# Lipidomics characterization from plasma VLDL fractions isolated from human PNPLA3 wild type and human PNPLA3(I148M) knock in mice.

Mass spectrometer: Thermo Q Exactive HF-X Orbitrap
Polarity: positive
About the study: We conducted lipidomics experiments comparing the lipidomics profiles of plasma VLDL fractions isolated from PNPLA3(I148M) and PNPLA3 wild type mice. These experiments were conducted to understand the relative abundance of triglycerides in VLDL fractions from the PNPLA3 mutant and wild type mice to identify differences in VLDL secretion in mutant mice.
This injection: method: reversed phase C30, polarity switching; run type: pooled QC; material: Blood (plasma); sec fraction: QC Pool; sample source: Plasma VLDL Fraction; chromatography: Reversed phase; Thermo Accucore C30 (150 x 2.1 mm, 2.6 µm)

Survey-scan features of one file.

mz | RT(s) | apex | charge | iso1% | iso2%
697.6587 | 1020 | 2.9e5 | - | - | -
264.5686 | 1020 | 2.7e5 | - | - | -
1105.3056 | 1021 | 9.5e5 | - | - | -
264.3260 | 1021 | 3.5e5 | - | - | -
1043.2655 | 1021 | 3.4e5 | - | - | -
644.5939 | 1021 | 2.7e5 | - | - | -
399.2491 | 1021 | 2.4e5 | - | - | -
1041.2686 | 1021 | 9.4e5 | - | - | -
1107.3092 | 1021 | 9.3e5 | 1 | 62 | -
1047.3527 | 1021 | 6.6e5 | - | - | -
1088.3054 | 1021 | 5.3e5 | - | - | -
263.5770 | 1021 | 5.1e5 | - | - | -
1038.2724 | 1021 | 4.2e5 | - | - | -
1048.3393 | 1021 | 3.9e5 | - | - | -
360.1794 | 1021 | 3.5e5 | - | - | -
666.5996 | 1021 | 3.0e5 | - | - | -
1046.3648 | 1022 | 1.1e6 | - | - | -
246.1008 | 1022 | 7.4e5 | - | - | -
1058.4259 | 1022 | 6.8e5 | - | - | -
745.5066 | 1022 | 5.3e5 | - | - | -
263.8271 | 1022 | 4.2e5 | - | - | -
255.0654 | 1022 | 3.7e5 | - | - | -
302.3047 | 1022 | 3.5e5 | - | - | -
364.3412 | 1022 | 3.1e5 | - | - | -
716.6298 | 1022 | 2.4e5 | - | - | -
1044.4035 | 1023 | 9.2e5 | - | - | -
1058.1602 | 1023 | 6.9e5 | - | - | -
264.0683 | 1023 | 5.5e5 | - | - | -
768.6792 | 1023 | 5.0e5 | - | - | -
1001.9028 | 1023 | 4.0e5 | - | - | -
264.3187 | 1023 | 3.5e5 | - | - | -
1042.2728 | 1023 | 8.2e5 | - | - | -
263.5684 | 1023 | 5.6e5 | - | - | -
1006.8582 | 1023 | 3.7e5 | - | - | -
577.5690 | 1023 | 3.1e5 | - | - | -
263.4489 | 1023 | 2.9e5 | - | - | -
1074.3064 | 1023 | 2.9e5 | - | - | -
1063.2912 | 1023 | 9.9e5 | - | - | -
1138.3377 | 1023 | 8.8e5 | 1 | 47 | -
1056.9178 | 1023 | 3.4e5 | - | - | -
